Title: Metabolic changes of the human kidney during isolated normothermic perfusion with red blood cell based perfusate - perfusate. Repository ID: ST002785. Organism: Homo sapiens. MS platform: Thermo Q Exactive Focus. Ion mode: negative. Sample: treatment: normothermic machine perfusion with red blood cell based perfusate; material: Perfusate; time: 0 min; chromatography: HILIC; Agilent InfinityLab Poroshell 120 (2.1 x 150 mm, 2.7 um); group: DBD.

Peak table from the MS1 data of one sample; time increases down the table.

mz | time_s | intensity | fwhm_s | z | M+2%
135.971 | 760 | 1.5e5 | 27 | - | -
164.978 | 760 | 1.5e5 | 34 | - | -
247.984 | 760 | 2.7e5 | 22 | - | -
430.098 | 760 | 1.2e5 | 6 | - | -
265.016 | 760 | 1.1e5 | 4 | - | -
143.999 | 760 | 1.1e5 | 9 | - | -
162.978 | 760 | 8.3e4 | 11 | - | -
123.056 | 760 | 7.7e4 | 37 | - | -
223.110 | 760 | 6.6e4 | 8 | - | -
452.080 | 760 | 7.2e4 | 14 | - | -
222.933 | 760 | 6.9e4 | 8 | - | -
452.064 | 760 | 5.7e4 | 9 | - | -
142.065 | 760 | 5.1e4 | 5 | - | -
466.909 | 760 | 5.0e4 | 11 | - | -
278.818 | 760 | 4.7e4 | 9 | - | -
451.983 | 760 | 4.6e4 | 2 | - | -
166.993 | 761 | 2.6e5 | 25 | - | -
392.937 | 761 | 7.5e4 | 7 | - | -
190.955 | 761 | 5.8e4 | 3 | - | -
376.906 | 761 | 4.3e4 | 10 | - | -
310.934 | 761 | 1.2e5 | 21 | - | -
412.966 | 761 | 1.1e5 | 15 | - | -
340.989 | 761 | 7.8e4 | 18 | - | -
344.319 | 761 | 5.8e4 | 3 | - | -
468.860 | 761 | 5.3e4 | 3 | - | -
412.992 | 761 | 5.0e4 | 3 | - | -
406.887 | 761 | 2.0e5 | 20 | - | -
588.008 | 761 | 1.6e5 | 25 | - | -
356.918 | 761 | 9.6e4 | 22 | - | -
76.979 | 761 | 5.7e4 | 9 | - | -
396.910 | 761 | 5.7e4 | 11 | - | -
137.996 | 761 | 5.6e4 | 2 | - | -
143.071 | 761 | 5.5e4 | 3 | - | -
279.067 | 761 | 4.6e4 | 14 | - | -
474.045 | 761 | 4.2e4 | 16 | - | -
272.958 | 761 | 4.0e4 | 4 | - | -
129.005 | 761 | 3.5e4 | 2 | - | -
280.921 | 762 | 2.7e5 | 36 | - | -
115.076 | 762 | 8.4e4 | 15 | - | -
592.108 | 762 | 5.2e4 | 5 | - | -
219.175 | 762 | 5.2e4 | 18 | - | -
440.898 | 762 | 4.6e4 | 3 | - | -
141.975 | 762 | 4.3e4 | 8 | - | -
84.991 | 762 | 1.1e5 | 22 | - | -
129.092 | 762 | 6.3e4 | 20 | - | -
503.881 | 762 | 4.3e4 | 3 | - | -
324.884 | 762 | 2.2e5 | 28 | - | -
197.014 | 762 | 7.8e4 | 4 | - | -
141.052 | 763 | 1.7e5 | 8 | - | -
386.885 | 763 | 7.4e4 | 25 | - | -
193.911 | 763 | 7.4e4 | 5 | - | -
98.967 | 763 | 6.0e4 | 8 | - | -
116.035 | 763 | 4.1e4 | 6 | - | -
364.903 | 763 | 3.7e4 | 6 | - | -
386.910 | 763 | 3.6e4 | 2 | - | -
312.879 | 763 | 5.1e4 | 6 | - | -
74.033 | 763 | 4.3e4 | 23 | - | -
196.866 | 763 | 8.0e4 | 8 | - | -
87.045 | 763 | 6.4e4 | 4 | - | -
337.236 | 763 | 4.7e4 | 11 | - | -
288.082 | 763 | 4.0e4 | 14 | - | -
182.988 | 764 | 1.6e5 | 24 | - | -
342.895 | 764 | 9.0e4 | 13 | - | -
390.063 | 764 | 8.1e4 | 3 | - | -
201.412 | 764 | 6.2e4 | 12 | - | -
280.968 | 764 | 5.1e4 | 5 | - | -
281.248 | 764 | 5.0e4 | 8 | - | -
314.908 | 764 | 2.0e5 | 38 | - | -
141.053 | 764 | 1.2e5 | 3 | - | -
298.905 | 764 | 7.2e4 | 9 | - | -
408.866 | 764 | 6.1e4 | 5 | - | -
317.976 | 764 | 4.9e4 | 8 | - | -
141.091 | 764 | 3.8e4 | 3 | - | -
364.877 | 764 | 1.0e5 | 12 | - | -
418.870 | 764 | 6.7e4 | 6 | - | -
430.849 | 764 | 5.1e4 | 6 | - | -
265.147 | 764 | 4.3e4 | 7 | - | -
703.948 | 764 | 4.3e4 | 1 | - | -
278.815 | 764 | 4.1e4 | 4 | - | -
287.397 | 764 | 4.0e4 | 4 | - | -
510.873 | 764 | 3.1e4 | 3 | - | -
173.957 | 765 | 4.5e4 | 3 | - | -
140.981 | 765 | 1.3e5 | 9 | - | -
511.108 | 765 | 5.2e4 | 5 | - | -
412.992 | 765 | 3.8e4 | 5 | - | -
80.012 | 765 | 1.7e5 | 38 | - | -
311.085 | 765 | 8.2e4 | 4 | - | -
117.055 | 765 | 4.6e4 | 7 | - | -
143.071 | 765 | 3.7e4 | 2 | - | -
198.965 | 766 | 1.5e5 | 19 | - | -
418.892 | 766 | 4.5e4 | 6 | - | -
256.905 | 766 | 4.0e4 | 11 | - | -
228.931 | 766 | 1.7e5 | 20 | - | -
369.084 | 766 | 1.6e5 | 26 | - | -
248.960 | 766 | 1.0e5 | 19 | - | -
164.011 | 766 | 6.9e4 | 5 | - | -
134.865 | 766 | 5.8e4 | 8 | - | -
174.907 | 766 | 5.6e4 | 13 | - | -
135.045 | 766 | 4.7e4 | 15 | - | -
534.067 | 766 | 4.1e4 | 2 | - | -
272.958 | 766 | 3.4e4 | 2 | - | -
76.979 | 767 | 6.1e4 | 5 | - | -
111.947 | 767 | 4.8e4 | 7 | - | -
118.969 | 767 | 3.4e4 | 4 | - | -
294.906 | 767 | 3.7e4 | 4 | - | -
196.864 | 767 | 8.3e4 | 12 | - | -
658.774 | 767 | 5.6e4 | 7 | - | -
171.139 | 768 | 1.2e5 | 630 | - | -
254.897 | 768 | 5.3e4 | 16 | - | -
125.900 | 768 | 4.6e4 | 2 | - | -
703.949 | 768 | 3.2e4 | 10 | - | -
308.060 | 768 | 1.4e5 | 30 | - | -
172.088 | 768 | 3.5e4 | 2 | - | -
165.951 | 769 | 6.5e4 | 9 | - | -
137.996 | 769 | 6.1e4 | 23 | - | -
188.059 | 769 | 4.4e4 | 6 | - | -
452.080 | 769 | 3.7e4 | 7 | - | -
174.894 | 769 | 2.5e5 | 2 | - | -
115.007 | 769 | 2.4e5 | 4 | - | -
125.900 | 769 | 3.7e4 | 2 | - | -
145.050 | 769 | 3.3e4 | 3 | - | -
188.939 | 769 | 2.0e5 | 19 | - | -
117.019 | 769 | 1.2e5 | 6 | - | -
257.239 | 769 | 3.1e4 | 3 | - | -
156.894 | 770 | 5.8e4 | 6 | - | -
139.804 | 770 | 5.0e4 | 3 | - | -
142.245 | 770 | 3.2e4 | 4 | - | -
220.944 | 770 | 5.8e4 | 10 | - | -
149.108 | 770 | 3.8e4 | 11 | - | -
82.003 | 770 | 8.4e4 | 2 | - | -
115.007 | 771 | 2.3e5 | 2 | - | -
370.060 | 771 | 1.8e5 | 33 | - | -
132.868 | 771 | 8.0e4 | 18 | - | -
116.035 | 771 | 4.9e4 | 9 | - | -
138.936 | 771 | 4.0e4 | 6 | - | -
129.019 | 771 | 2.0e5 | 6 | - | -
506.006 | 771 | 1.6e5 | 16 | 1 | -
179.056 | 771 | 4.7e4 | 14 | - | -
486.020 | 771 | 4.4e4 | 12 | - | -
317.976 | 771 | 4.0e4 | 3 | - | -
135.030 | 771 | 3.9e4 | 6 | - | -
206.950 | 771 | 3.1e4 | 3 | - | -
134.973 | 771 | 1.4e5 | 29 | - | -
90.028 | 771 | 4.2e4 | 5 | - | -
272.922 | 771 | 3.8e4 | 2 | - | -
392.042 | 772 | 9.7e4 | 6 | - | -
140.986 | 772 | 7.0e4 | 38 | - | -
344.319 | 772 | 5.8e4 | 8 | - | -
296.913 | 772 | 3.3e4 | 7 | - | -
76.970 | 772 | 6.3e4 | 3 | - | -
181.071 | 772 | 4.7e4 | 5 | - | -
430.848 | 772 | 3.5e4 | 3 | - | -
115.003 | 772 | 6.5e4 | 14 | - | -
119.000 | 772 | 5.0e4 | 12 | - | -
221.104 | 772 | 4.2e4 | 39 | - | -
196.864 | 773 | 6.6e4 | 10 | - | -
141.055 | 773 | 3.8e4 | 3 | - | -
174.899 | 773 | 9.0e4 | 9 | - | -
117.019 | 773 | 8.5e4 | 120 | - | -
254.961 | 773 | 4.8e4 | 17 | - | -
140.982 | 773 | 4.7e4 | 4 | - | -
681.967 | 773 | 4.3e4 | 5 | - | -
130.060 | 773 | 3.3e4 | 9 | - | -
175.008 | 773 | 3.2e4 | 2 | - | -
111.947 | 773 | 4.4e4 | 7 | - | -
132.030 | 773 | 3.5e4 | 5 | - | -
151.040 | 774 | 4.0e4 | 4 | - | -
190.955 | 774 | 3.2e4 | 4 | - | -
153.991 | 774 | 3.4e4 | 15 | - | -
189.077 | 774 | 8.5e4 | 13 | - | -
103.003 | 774 | 8.2e4 | 41 | - | -
201.026 | 774 | 7.9e4 | 157 | - | -
193.911 | 774 | 7.6e4 | 2 | - | -
224.096 | 774 | 7.0e4 | 365 | - | -
197.055 | 774 | 4.9e4 | 9 | - | -
235.953 | 775 | 5.2e4 | 5 | - | -
214.910 | 775 | 4.3e4 | 28 | - | -
125.899 | 775 | 3.8e4 | 3 | - | -
143.034 | 775 | 3.4e4 | 20 | - | -
160.061 | 775 | 3.1e4 | 2 | - | -
205.071 | 775 | 6.8e4 | 3 | - | -
162.041 | 775 | 6.4e4 | 7 | - | -
164.011 | 775 | 4.5e4 | 27 | - | -
133.014 | 775 | 2.8e5 | 13 | - | -
239.016 | 775 | 1.2e5 | 5 | - | -
173.045 | 775 | 3.8e4 | 5 | - | -
221.066 | 775 | 3.4e4 | 13 | - | -
161.045 | 776 | 2.5e5 | 15 | - | -
247.990 | 776 | 1.9e5 | 5 | - | -
157.050 | 776 | 1.3e5 | 24 | - | -
186.077 | 776 | 8.5e4 | 22 | - | -
94.990 | 776 | 8.2e4 | 215 | - | -
194.410 | 776 | 6.6e4 | 48 | - | -
119.070 | 776 | 4.8e4 | 8 | - | -
249.986 | 776 | 4.0e4 | 2 | - | -
142.974 | 776 | 3.9e4 | 7 | - | -
145.050 | 776 | 3.7e4 | 5 | - | -
187.098 | 776 | 3.6e4 | 4 | - | -
306.875 | 776 | 3.3e4 | 12 | - | -
162.978 | 776 | 3.2e4 | 3 | - | -
